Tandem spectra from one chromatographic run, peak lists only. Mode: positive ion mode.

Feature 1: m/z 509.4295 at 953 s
154.050[27%] 356.267[100%] 357.348[7%] 449.361[2%] 451.027[2%] 478.367[31%] 479.454[5%] 491.451[4%] 492.560[4%]

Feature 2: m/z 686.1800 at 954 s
207.032[11%] 223.063[65%] 225.042[14%] 266.998[14%] 281.050[71%] 285.008[14%] 299.060[27%] 341.017[17%] 355.069[100%] 429.087[20%]

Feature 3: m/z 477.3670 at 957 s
337.170[34%] 357.266[26%] 360.717[20%] 389.046[36%] 392.876[32%] 417.116[57%] 418.203[51%] 419.104[46%] 459.255[90%] 460.185[100%]

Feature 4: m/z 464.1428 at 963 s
147.065[11%] 149.044[13%] 151.041[5%] 191.860[4%] 341.018[18%] 342.019[15%] 343.015[100%] 360.026[8%] 361.025[47%] 431.085[26%]

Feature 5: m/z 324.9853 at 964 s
157.167[38%] 209.140[48%] 209.892[24%] 218.181[24%] 234.105[26%] 265.227[100%] 267.102[98%] 268.150[66%] 278.214[40%] 307.295[91%]

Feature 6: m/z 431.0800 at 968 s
147.065[12%] 149.044[23%] 151.041[8%] 341.016[17%] 342.018[23%] 343.015[100%] 359.028[9%] 360.028[11%] 361.025[45%] 431.085[8%]

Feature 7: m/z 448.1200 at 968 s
147.065[19%] 149.044[15%] 151.041[12%] 342.018[23%] 343.014[37%] 344.014[100%] 360.029[12%] 361.024[17%] 362.025[36%] 370.189[48%]

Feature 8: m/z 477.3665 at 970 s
337.279[25%] 390.422[23%] 391.962[41%] 392.917[33%] 416.955[26%] 418.886[24%] 431.264[24%] 459.341[90%] 460.375[100%] 469.054[30%]

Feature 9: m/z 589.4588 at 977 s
473.133[12%] 503.945[13%] 504.899[16%] 506.878[7%] 529.570[24%] 531.438[100%] 553.004[6%] 554.072[8%] 571.427[15%] 572.550[7%]

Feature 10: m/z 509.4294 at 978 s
154.095[28%] 356.257[100%] 357.346[6%] 449.234[3%] 478.313[33%] 479.421[4%] 491.343[5%]

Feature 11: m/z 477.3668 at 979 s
123.085[19%] 356.431[18%] 392.086[33%] 393.078[27%] 417.283[30%] 418.891[52%] 420.252[23%] 459.313[77%] 460.278[100%] 468.898[30%]

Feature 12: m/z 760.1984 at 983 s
184.035[75%] 617.506[77%] 636.996[43%] 653.118[97%] 674.363[72%] 675.481[79%] 700.255[49%] 741.469[47%] 742.327[81%] 743.532[100%]

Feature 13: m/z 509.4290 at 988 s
154.163[22%] 356.319[75%] 357.287[5%] 478.372[19%] 479.399[2%] 509.432[100%]

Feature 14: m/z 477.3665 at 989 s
123.059[16%] 356.427[21%] 357.219[16%] 359.215[22%] 392.711[38%] 418.993[36%] 459.286[54%] 460.274[100%] 461.350[17%] 468.239[15%]

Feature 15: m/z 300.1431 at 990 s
100.106[12%] 106.055[10%] 133.868[14%] 171.115[8%] 200.115[6%] 214.880[22%] 241.036[10%] 243.920[12%] 276.966[7%] 283.222[100%]

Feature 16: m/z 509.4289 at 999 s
123.069[4%] 154.037[28%] 356.210[100%] 357.217[6%] 448.947[2%] 478.338[27%] 479.240[3%]

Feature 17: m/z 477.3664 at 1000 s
313.317[15%] 337.193[36%] 341.236[15%] 351.423[18%] 357.211[19%] 391.834[17%] 392.810[28%] 417.189[33%] 459.452[72%] 460.378[100%]

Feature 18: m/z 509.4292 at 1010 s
123.085[2%] 154.093[26%] 356.298[100%] 478.377[27%] 491.450[3%]

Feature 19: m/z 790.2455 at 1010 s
149.044[11%] 223.063[17%] 237.079[75%] 266.998[19%] 281.051[46%] 285.009[22%] 299.061[20%] 341.017[53%] 355.069[100%] 359.026[24%]

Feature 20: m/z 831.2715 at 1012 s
412.833[33%] 458.832[31%] 742.829[38%] 745.465[28%] 746.486[86%] 771.082[100%] 773.180[86%] 785.727[25%] 813.507[65%] 822.189[47%]

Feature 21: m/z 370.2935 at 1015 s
81.108[8%] 95.105[6%] 123.027[100%] 149.023[5%] 154.047[46%] 199.174[25%] 217.123[16%] 243.239[8%] 244.199[4%] 339.140[16%]

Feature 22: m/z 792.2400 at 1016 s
281.026[31%] 428.992[38%] 430.996[37%] 447.064[30%] 502.956[39%] 503.995[31%] 505.018[100%] 742.399[28%] 743.096[93%] 757.116[57%]

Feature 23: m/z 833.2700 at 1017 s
355.079[100%] 356.010[57%] 709.607[49%] 731.507[72%] 747.995[74%] 748.753[53%] 773.387[95%] 797.524[62%] 814.961[69%] 815.579[67%]

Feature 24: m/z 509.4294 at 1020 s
123.075[3%] 154.124[28%] 356.254[100%] 357.296[4%] 449.185[2%] 478.339[28%] 491.352[3%]

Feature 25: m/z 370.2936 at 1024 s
98.074[9%] 123.030[100%] 135.141[4%] 154.107[30%] 199.088[28%] 217.261[6%] 234.233[5%] 244.273[5%] 247.047[4%] 339.381[8%]

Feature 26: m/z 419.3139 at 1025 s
71.079[12%] 85.080[26%] 127.081[69%] 148.964[50%] 166.966[2%] 275.082[100%] 293.174[33%]

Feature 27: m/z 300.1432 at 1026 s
185.038[21%] 199.086[35%] 200.175[14%] 214.816[25%] 240.196[43%] 241.069[31%] 241.977[46%] 273.252[18%] 282.235[33%] 283.221[100%]

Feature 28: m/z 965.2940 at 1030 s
831.576[76%] 849.790[59%] 880.318[97%] 897.380[49%] 905.177[100%] 906.672[82%] 907.462[66%] 928.790[48%] 933.351[43%] 947.456[86%]

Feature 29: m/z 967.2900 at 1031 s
750.395[66%] 837.075[50%] 891.780[79%] 906.462[47%] 907.374[82%] 908.403[100%] 910.209[56%] 922.702[35%] 930.790[80%] 949.706[70%]

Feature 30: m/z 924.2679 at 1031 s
149.045[13%] 223.064[9%] 266.998[18%] 281.051[31%] 285.010[21%] 299.061[11%] 341.017[51%] 355.069[100%] 359.027[22%] 429.088[11%]

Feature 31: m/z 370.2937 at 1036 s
81.048[14%] 98.090[10%] 123.054[100%] 154.138[49%] 161.097[8%] 199.222[27%] 215.174[7%] 217.150[17%] 244.284[6%] 339.360[11%]

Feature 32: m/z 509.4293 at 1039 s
123.087[2%] 154.059[27%] 356.210[100%] 357.271[7%] 423.922[3%] 449.351[2%] 450.897[2%] 478.313[29%] 479.394[3%] 492.482[3%]

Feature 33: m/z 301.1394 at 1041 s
155.944[11%] 159.146[12%] 187.036[13%] 215.181[23%] 240.296[81%] 241.042[24%] 243.239[15%] 273.343[14%] 284.144[21%] 301.135[100%]

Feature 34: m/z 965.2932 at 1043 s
789.573[54%] 822.602[33%] 867.385[33%] 878.234[36%] 879.615[41%] 880.455[43%] 906.624[33%] 907.937[42%] 946.404[100%] 947.097[33%]

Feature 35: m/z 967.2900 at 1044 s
527.031[39%] 831.767[31%] 834.280[28%] 881.615[68%] 882.747[100%] 884.818[26%] 908.267[32%] 909.405[32%] 948.821[34%] 949.543[31%]

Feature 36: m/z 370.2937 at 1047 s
81.046[11%] 98.052[15%] 123.047[100%] 135.029[4%] 154.152[36%] 199.102[24%] 215.216[4%] 217.232[10%] 243.204[10%] 370.299[89%]

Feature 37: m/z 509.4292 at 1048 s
123.065[6%] 154.083[27%] 356.294[100%] 357.364[5%] 449.369[4%] 478.398[30%] 479.507[4%] 491.563[6%] 492.596[3%]

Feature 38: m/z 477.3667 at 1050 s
337.224[29%] 370.883[41%] 392.980[50%] 395.149[33%] 417.133[49%] 418.066[51%] 418.893[84%] 420.135[46%] 459.415[47%] 460.379[100%]

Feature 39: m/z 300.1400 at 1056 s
107.925[37%] 200.034[30%] 201.096[39%] 240.092[54%] 242.016[59%] 256.906[23%] 258.096[68%] 283.121[100%] 283.832[84%] 291.268[95%]

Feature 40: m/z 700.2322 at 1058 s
149.044[5%] 223.063[14%] 225.043[6%] 266.998[19%] 281.051[27%] 285.009[19%] 299.061[12%] 341.017[5%] 355.069[100%] 371.101[4%]

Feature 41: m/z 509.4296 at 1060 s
123.112[3%] 154.108[34%] 356.203[100%] 357.299[4%] 423.807[2%] 449.411[2%] 478.319[30%] 479.366[3%] 491.463[3%]

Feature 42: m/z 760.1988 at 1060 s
207.032[8%] 223.063[45%] 225.042[12%] 266.998[18%] 281.050[55%] 285.009[18%] 299.061[23%] 341.017[16%] 355.069[100%] 429.088[11%]

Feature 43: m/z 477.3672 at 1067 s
337.257[33%] 357.202[17%] 361.076[14%] 392.902[12%] 417.151[19%] 418.107[12%] 419.081[22%] 459.185[43%] 460.237[100%] 460.991[14%]

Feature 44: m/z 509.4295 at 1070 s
123.103[4%] 154.017[27%] 356.187[100%] 357.135[6%] 449.097[3%] 478.351[27%] 491.368[3%]

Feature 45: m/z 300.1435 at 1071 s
107.941[14%] 188.000[25%] 189.900[13%] 200.828[43%] 215.141[53%] 240.281[35%] 257.029[29%] 258.975[43%] 272.136[17%] 283.254[100%]

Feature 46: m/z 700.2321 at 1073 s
223.063[19%] 266.998[15%] 281.050[35%] 285.009[16%] 299.061[17%] 341.017[30%] 355.069[100%] 359.028[13%] 371.100[6%] 429.088[9%]

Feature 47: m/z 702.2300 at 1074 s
223.063[28%] 266.998[19%] 281.051[37%] 283.047[22%] 285.008[20%] 341.017[28%] 343.013[30%] 355.069[83%] 356.070[46%] 357.066[100%]

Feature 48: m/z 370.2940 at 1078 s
81.038[10%] 95.074[6%] 98.050[13%] 123.051[100%] 154.073[39%] 199.104[25%] 217.160[11%] 243.174[7%] 244.242[7%] 339.326[9%]

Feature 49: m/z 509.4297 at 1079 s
123.116[4%] 154.059[25%] 356.211[100%] 357.244[9%] 423.801[2%] 449.281[4%] 478.332[29%] 479.346[2%] 491.477[4%] 492.400[2%]

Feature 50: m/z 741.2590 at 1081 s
622.950[27%] 655.865[66%] 656.712[76%] 682.616[100%] 697.929[36%] 711.304[35%] 722.814[47%] 723.521[68%] 724.381[36%] 725.333[34%]

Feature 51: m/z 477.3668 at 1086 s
123.036[18%] 351.293[13%] 392.883[20%] 417.155[45%] 419.100[36%] 419.776[24%] 432.944[18%] 434.907[15%] 459.313[66%] 460.274[100%]

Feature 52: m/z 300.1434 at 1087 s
163.112[30%] 175.179[19%] 198.924[13%] 214.947[15%] 226.109[15%] 240.001[64%] 242.165[65%] 243.086[45%] 258.111[48%] 283.162[100%]

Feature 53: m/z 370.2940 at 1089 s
98.126[8%] 123.028[100%] 135.036[5%] 154.112[39%] 161.106[6%] 199.046[21%] 203.035[9%] 217.141[6%] 314.285[5%] 339.310[7%]

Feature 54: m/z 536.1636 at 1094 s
147.065[20%] 149.045[35%] 221.084[14%] 223.063[9%] 281.051[100%] 299.061[46%] 326.965[14%] 341.017[17%] 344.976[11%] 415.036[48%]

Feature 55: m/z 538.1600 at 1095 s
147.065[32%] 149.045[54%] 281.051[82%] 282.051[39%] 283.048[100%] 299.061[37%] 301.059[44%] 328.963[18%] 343.015[21%] 417.034[79%]

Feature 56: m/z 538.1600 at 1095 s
281.019[14%] 282.020[7%] 283.012[17%] 298.915[2%] 300.971[2%] 504.005[4%] 505.045[48%] 520.208[12%] 521.068[100%]

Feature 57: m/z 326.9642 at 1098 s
89.033[21%] 111.003[35%] 129.076[19%] 133.150[100%] 253.189[29%] 266.963[37%] 270.068[27%] 307.116[20%] 309.229[29%] 310.208[33%]

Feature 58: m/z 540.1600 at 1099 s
147.065[25%] 149.044[40%] 151.041[31%] 281.051[28%] 282.051[30%] 283.048[100%] 284.048[36%] 285.045[39%] 301.058[44%] 419.032[66%]

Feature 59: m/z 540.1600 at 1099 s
281.006[4%] 282.012[4%] 283.012[14%] 284.003[6%] 284.995[6%] 300.985[2%] 506.283[4%] 507.022[41%] 523.001[100%]

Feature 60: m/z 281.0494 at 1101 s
73.004[9%] 151.053[8%] 156.144[7%] 206.072[14%] 207.089[17%] 224.261[9%] 245.127[20%] 263.160[52%] 264.958[17%] 281.046[100%]

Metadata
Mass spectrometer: LTQ Velos ETD
Study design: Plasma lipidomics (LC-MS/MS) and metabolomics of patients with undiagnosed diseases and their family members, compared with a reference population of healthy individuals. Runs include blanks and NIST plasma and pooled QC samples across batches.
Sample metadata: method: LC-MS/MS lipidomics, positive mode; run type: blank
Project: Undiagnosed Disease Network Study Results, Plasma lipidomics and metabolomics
